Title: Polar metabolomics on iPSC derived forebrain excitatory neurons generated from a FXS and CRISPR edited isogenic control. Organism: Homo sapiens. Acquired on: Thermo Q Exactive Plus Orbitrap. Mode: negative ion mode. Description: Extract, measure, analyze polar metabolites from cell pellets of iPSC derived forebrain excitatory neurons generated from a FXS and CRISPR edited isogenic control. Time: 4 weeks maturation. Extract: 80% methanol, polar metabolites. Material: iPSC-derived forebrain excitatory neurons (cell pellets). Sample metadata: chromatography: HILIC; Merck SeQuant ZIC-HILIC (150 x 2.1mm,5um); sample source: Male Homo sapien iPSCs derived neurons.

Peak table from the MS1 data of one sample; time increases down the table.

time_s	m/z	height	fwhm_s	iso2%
391	100.003	5.3e4	39	-
391	131.060	5.2e4	20	-
391	188.082	5.1e4	17	-
391	254.116	5.1e4	4	-
391	312.012	5.0e4	32	-
391	294.111	4.8e4	16	-
391	96.044	4.7e4	35	-
391	178.073	4.7e4	17	-
391	199.098	4.7e4	23	-
391	216.052	4.6e4	19	-
391	189.089	4.6e4	45	-
391	126.055	4.5e4	35	-
391	238.085	4.4e4	13	-
391	168.041	4.4e4	32	-
391	226.084	4.3e4	7	-
391	174.030	4.2e4	12	-
391	134.054	4.2e4	14	-
391	72.992	4.1e4	25	-
391	250.085	4.0e4	16	-
391	153.066	3.9e4	7	-
391	224.057	3.8e4	6	-
391	273.111	3.8e4	16	-
391	151.070	3.6e4	13	-
391	245.115	3.6e4	4	-
391	139.014	3.5e4	20	-
391	139.062	3.4e4	16	-
391	150.041	3.4e4	10	-
391	124.014	3.2e4	10	-
391	233.104	3.1e4	4	-
391	93.027	3.1e4	9	-
392	124.039	3.5e4	25	-
394	151.025	1.2e5	17	-
394	173.957	6.1e4	71	-
394	156.063	6.0e4	14	-
394	201.049	5.6e4	14	-
395	215.056	5.4e4	48	-
395	185.154	3.3e4	9	-
397	79.956	5.6e4	6	-
397	127.075	5.0e4	43	-
397	289.071	3.7e4	13	-
